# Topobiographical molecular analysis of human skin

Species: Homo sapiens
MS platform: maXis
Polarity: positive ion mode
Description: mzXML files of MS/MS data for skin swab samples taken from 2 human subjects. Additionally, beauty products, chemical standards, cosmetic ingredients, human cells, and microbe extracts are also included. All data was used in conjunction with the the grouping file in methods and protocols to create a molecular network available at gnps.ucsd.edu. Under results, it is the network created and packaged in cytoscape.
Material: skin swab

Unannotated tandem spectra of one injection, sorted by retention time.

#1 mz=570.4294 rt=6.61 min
555.4391, 10;
554.4290, 34;
553.4273, 100;
372.2318, 10;
371.2257, 29;
315.2907, 16;
309.1826, 8;
221.1361, 10;
177.1099, 13;
133.0823, 10

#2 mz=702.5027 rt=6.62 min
686.5100, 20;
685.5090, 60;
607.4245, 18;
606.4257, 43;
605.4205, 100;
587.4129, 16;
365.1321, 22;
315.2887, 12;
265.1574, 11;
133.0838, 11

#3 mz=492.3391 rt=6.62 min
486.8296, 32;
486.3238, 56;
484.8504, 31;
484.3506, 53;
483.8476, 100;
475.8367, 14;
395.2195, 51;
393.2484, 24;
392.7495, 49;
384.2326, 17

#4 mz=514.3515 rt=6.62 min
512.4135, 100;
509.3413, 6;
508.3363, 10;
506.8606, 6;
506.3596, 13;
505.8622, 22;
496.3887, 11;
495.3859, 34;
417.2419, 5;
133.0823, 9

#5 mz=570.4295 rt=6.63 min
555.4294, 12;
554.4309, 28;
553.4284, 100;
372.2227, 11;
371.2253, 35;
271.2578, 7;
265.1621, 10;
221.1344, 11;
177.1109, 19;
133.0845, 14

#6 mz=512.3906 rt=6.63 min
509.3978, 7;
496.3890, 27;
495.3884, 100;
327.1993, 46;
301.2723, 17;
265.1613, 8;
257.2458, 22;
221.1339, 18;
177.1115, 22;
133.0844, 32

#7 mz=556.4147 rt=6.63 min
541.4243, 16;
540.4174, 32;
539.4119, 100;
459.2798, 15;
372.2324, 16;
371.2278, 21;
221.1343, 22;
183.2060, 13;
177.1087, 30;
133.0823, 23

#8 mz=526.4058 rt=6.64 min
511.4054, 7;
510.4053, 37;
509.4023, 100;
327.1978, 35;
315.2855, 11;
283.1764, 7;
271.2620, 6;
221.1370, 8;
177.1101, 10;
133.0844, 17

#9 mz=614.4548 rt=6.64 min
598.4543, 37;
597.4565, 100;
416.2558, 10;
415.2494, 42;
371.2263, 11;
265.1590, 10;
221.1352, 17;
177.1100, 13;
134.0881, 10;
133.0835, 15

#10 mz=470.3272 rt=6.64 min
468.3868, 100;
464.3099, 17;
462.3350, 29;
461.8336, 65;
452.3630, 23;
451.3608, 80;
370.7333, 15;
362.2180, 11;
177.1088, 15;
133.0843, 11

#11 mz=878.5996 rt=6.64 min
863.6282, 27;
862.8147, 27;
862.6191, 74;
861.6058, 100;
803.5581, 25;
782.5167, 26;
781.5264, 53;
603.2609, 23;
271.2606, 27;
205.1474, 24

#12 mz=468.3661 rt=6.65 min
452.3635, 33;
451.3604, 100;
362.2198, 9;
301.2725, 6;
283.1726, 34;
257.2451, 21;
221.1359, 8;
199.1206, 7;
177.1105, 22;
133.0840, 24

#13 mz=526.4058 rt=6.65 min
510.4082, 46;
509.4036, 100;
328.2052, 12;
327.1991, 48;
315.2856, 8;
271.2640, 10;
265.1607, 10;
221.1334, 12;
183.2050, 8;
177.1099, 18

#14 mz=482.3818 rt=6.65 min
467.3816, 4;
466.3786, 27;
465.3759, 100;
377.3198, 4;
283.1729, 42;
271.2599, 9;
221.1355, 8;
177.1107, 14;
133.0847, 20

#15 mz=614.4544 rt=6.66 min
598.4554, 42;
597.4537, 100;
553.4272, 10;
417.2274, 9;
415.2504, 26;
337.1017, 13;
327.1934, 13;
271.2596, 9;
177.1109, 16;
133.0842, 13

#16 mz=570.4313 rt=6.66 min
555.4401, 8;
554.4309, 26;
553.4299, 100;
372.2343, 13;
371.2245, 29;
271.2613, 16;
239.1428, 7;
221.1345, 11;
177.1093, 12;
133.0839, 19

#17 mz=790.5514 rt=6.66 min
775.5667, 23;
774.5612, 15;
773.5600, 100;
695.4738, 17;
694.4757, 36;
693.4773, 86;
675.4630, 21;
397.2378, 17;
177.1073, 17;
133.0831, 31

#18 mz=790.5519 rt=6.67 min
774.5635, 32;
773.5602, 100;
694.4832, 26;
693.4772, 61;
315.2841, 14;
309.1918, 15;
265.1605, 16;
221.1359, 17;
177.1103, 24;
133.0837, 22

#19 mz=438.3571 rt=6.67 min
423.3567, 11;
422.3498, 22;
421.3506, 100;
406.2505, 6;
240.1494, 18;
239.1465, 63;
227.2371, 6;
221.1356, 10;
177.1089, 18;
133.0831, 19

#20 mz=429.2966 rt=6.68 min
331.2498, 28;
318.6995, 28;
285.1605, 23;
210.1122, 38;
188.0984, 23;
177.1025, 25;
166.0890, 38;
155.0968, 24;
133.0824, 100;
113.1328, 23

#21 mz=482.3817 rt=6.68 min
467.3787, 6;
466.3798, 15;
465.3752, 100;
384.2391, 4;
284.1764, 7;
283.1716, 35;
221.1346, 7;
177.1117, 13;
133.0840, 15

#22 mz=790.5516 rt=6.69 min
774.5703, 38;
773.5593, 100;
591.3489, 17;
397.2455, 18;
377.1993, 16;
315.2848, 18;
309.1885, 23;
177.1095, 39;
177.0914, 32;
133.0819, 31

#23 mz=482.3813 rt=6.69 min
467.3835, 6;
466.3773, 23;
465.3755, 100;
315.2826, 7;
284.1785, 14;
283.1740, 56;
271.2622, 7;
221.1369, 7;
177.1103, 13;
133.0828, 16

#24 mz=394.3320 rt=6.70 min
378.3308, 26;
377.3234, 73;
227.2404, 9;
196.1256, 22;
195.1205, 100;
177.1077, 23;
177.0869, 12;
151.0962, 10;
133.0843, 45;
113.1265, 11

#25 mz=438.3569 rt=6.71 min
423.3601, 7;
422.3566, 25;
421.3497, 94;
271.2551, 10;
240.1502, 9;
239.1467, 100;
221.1363, 9;
177.1106, 8;
133.0838, 26;
113.1318, 6

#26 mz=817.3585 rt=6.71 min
751.5139, 100;
635.3664, 57;
495.2488, 91;
441.2108, 70;
337.1024, 68;
299.2361, 53;
241.1092, 57;
218.9290, 57;
113.1276, 51;
105.0321, 70

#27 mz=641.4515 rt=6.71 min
459.2778, 14;
338.1069, 39;
337.1028, 82;
326.1981, 26;
325.1950, 100;
315.2885, 8;
271.2635, 8;
183.2053, 9;
177.1089, 16;
133.0839, 18

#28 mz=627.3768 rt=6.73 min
337.0995, 6;
326.1995, 18;
325.1968, 100

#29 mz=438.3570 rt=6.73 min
423.3505, 12;
422.3534, 32;
421.3507, 100;
315.2829, 11;
271.2596, 7;
240.1488, 14;
239.1461, 95;
195.1205, 8;
177.1096, 14;
133.0843, 27

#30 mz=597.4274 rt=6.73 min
415.2527, 100;
371.2213, 35;
315.2885, 39;
271.2648, 53;
265.1656, 20;
227.2343, 19;
221.1340, 44;
183.2097, 18;
177.1101, 34;
133.0837, 59

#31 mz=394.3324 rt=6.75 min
379.3337, 4;
378.3233, 14;
377.3230, 61;
197.1217, 9;
196.1257, 12;
195.1214, 100;
183.2103, 7;
177.1105, 9;
133.0847, 23;
113.1319, 4

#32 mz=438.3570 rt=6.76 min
422.3551, 21;
421.3496, 79;
240.1484, 11;
239.1470, 100;
221.1371, 6;
177.1090, 12;
133.0839, 27

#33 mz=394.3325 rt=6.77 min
378.3246, 16;
377.3239, 61;
197.1270, 4;
196.1258, 8;
195.1208, 100;
151.0959, 7;
133.0833, 10

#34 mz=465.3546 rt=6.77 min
377.3275, 12;
284.1744, 13;
283.1719, 100;
271.2636, 17;
240.1514, 10;
239.1446, 10;
195.1202, 19;
183.2080, 14;
177.1095, 25;
133.0840, 61

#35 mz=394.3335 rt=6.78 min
378.3265, 19;
377.3229, 76;
196.1248, 11;
195.1199, 100;
177.1103, 9;
133.0842, 19

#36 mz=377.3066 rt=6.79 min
373.3508, 7;
196.1219, 9;
195.1202, 100;
193.0662, 6;
177.1118, 9;
151.0947, 8;
133.0842, 26;
127.1480, 10;
107.0687, 11;
105.0305, 6

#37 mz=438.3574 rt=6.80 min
423.3545, 5;
422.3532, 27;
421.3500, 100;
315.2873, 7;
240.1512, 13;
239.1472, 87;
221.1350, 4;
177.1108, 11;
133.0845, 25

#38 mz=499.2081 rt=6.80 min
378.1956, 5;
377.1919, 22;
178.0930, 11;
177.0893, 100;
105.0311, 21

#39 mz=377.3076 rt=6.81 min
258.9984, 7;
227.2425, 10;
196.1241, 14;
195.1204, 100;
183.2077, 10;
177.1098, 12;
177.0870, 8;
151.0920, 11;
133.0831, 22;
105.0338, 7

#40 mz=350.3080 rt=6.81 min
334.2979, 8;
333.2960, 46;
227.1356, 6;
183.2143, 7;
152.1233, 7;
152.0965, 12;
151.0945, 100;
134.0854, 8;
133.0851, 31;
113.1295, 7

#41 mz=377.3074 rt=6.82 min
337.1014, 5;
209.9826, 5;
196.1262, 10;
195.1207, 100;
177.1091, 9;
153.1033, 5;
151.0954, 7;
141.1612, 6;
133.0838, 26;
127.1431, 5

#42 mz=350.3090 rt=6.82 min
334.2980, 9;
333.2969, 36;
287.0910, 6;
164.1061, 6;
152.0978, 5;
151.0947, 100;
141.0242, 5;
133.0838, 12;
127.1467, 8;
113.1293, 9

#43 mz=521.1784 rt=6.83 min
429.0533, 89;
356.9022, 85;
349.9353, 89;
323.0512, 100;
279.1661, 96;
205.1220, 85;
190.9532, 85;
182.0617, 93;
131.1047, 85;
105.0698, 85

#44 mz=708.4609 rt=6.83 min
706.5511, 17;
705.5422, 8;
704.5444, 15;
688.5106, 7;
687.5070, 7;
526.2910, 7;
367.1427, 11;
366.1364, 40;
365.1335, 100;
337.0904, 7

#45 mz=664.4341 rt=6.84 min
662.2847, 42;
661.5197, 79;
660.5146, 73;
481.2639, 40;
408.9827, 44;
365.1292, 100;
337.1082, 47;
267.0137, 52;
133.0827, 39;
129.9554, 40

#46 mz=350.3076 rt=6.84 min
334.2913, 7;
333.2986, 22;
235.1392, 6;
230.1599, 6;
227.1185, 6;
199.1663, 6;
152.0949, 12;
151.0943, 100;
136.9507, 6;
133.0821, 13

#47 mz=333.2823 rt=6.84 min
298.2054, 10;
287.8967, 6;
209.0071, 7;
197.0089, 6;
195.0298, 5;
151.0941, 22;
150.0610, 11;
149.1683, 6;
149.0578, 100;
105.0328, 17

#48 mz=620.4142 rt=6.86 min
617.4940, 74;
616.4955, 82;
607.4485, 74;
437.2334, 74;
417.2625, 71;
337.1027, 88;
281.1259, 85;
163.0711, 100;
139.0737, 71;
99.0843, 97

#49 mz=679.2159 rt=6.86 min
589.6851, 5;
448.1848, 6;
366.1368, 34;
365.1331, 100;
364.3548, 4;
338.1065, 17;
337.2034, 6;
337.1025, 53;
207.0485, 4;
163.0787, 6

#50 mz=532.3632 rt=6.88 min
529.3511, 100;
515.8076, 76;
402.2159, 76;
337.1086, 76;
304.1779, 97;
285.2345, 93;
245.1736, 79;
189.1278, 79;
131.0819, 79;
105.0676, 97

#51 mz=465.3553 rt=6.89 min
284.1766, 28;
283.1722, 100;
271.2602, 26;
239.1460, 12;
221.1324, 12;
195.1209, 14;
183.2102, 20;
177.1108, 20;
133.0862, 50;
99.1180, 10

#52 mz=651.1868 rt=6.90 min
366.1333, 6;
365.1279, 14;
339.1118, 11;
338.1036, 20;
337.1021, 100

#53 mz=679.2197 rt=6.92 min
677.4805, 6;
658.6569, 4;
367.1385, 6;
366.1350, 31;
365.1330, 100;
339.1027, 4;
338.1098, 16;
337.1026, 48

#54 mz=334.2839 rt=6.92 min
324.0955, 6;
192.1777, 6;
151.0936, 18;
150.0634, 29;
149.0578, 100;
148.0486, 8;
133.0858, 6;
109.0645, 6;
106.0353, 6;
105.0307, 31

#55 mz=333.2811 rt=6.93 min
282.1603, 4;
255.2334, 5;
152.0947, 8;
151.0957, 24;
150.0609, 9;
149.0578, 100;
134.0900, 6;
133.0859, 13;
106.0322, 7;
105.0318, 24

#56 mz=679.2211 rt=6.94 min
677.4860, 9;
513.5569, 4;
367.1439, 9;
366.1368, 37;
365.1333, 100;
339.1112, 6;
338.1051, 9;
337.1038, 79;
259.1423, 4;
190.1326, 4

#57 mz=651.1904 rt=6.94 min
647.4661, 5;
519.1182, 4;
365.1341, 6;
339.1047, 11;
338.1078, 24;
337.1029, 100;
310.8228, 4;
202.0130, 6

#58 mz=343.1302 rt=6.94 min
340.7133, 7;
284.2917, 6;
265.2557, 6;
259.1711, 7;
248.8639, 6;
177.1167, 7;
164.0741, 20;
163.0737, 100;
141.1092, 7;
105.0328, 66

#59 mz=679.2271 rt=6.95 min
677.4883, 5;
367.1398, 7;
366.1352, 36;
365.1333, 100;
339.1047, 4;
338.1089, 16;
337.1031, 58

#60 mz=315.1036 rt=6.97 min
313.1635, 9;
278.0908, 4;
248.1086, 4;
155.1495, 6;
150.0610, 16;
149.0589, 100;
113.0600, 5;
105.0322, 13
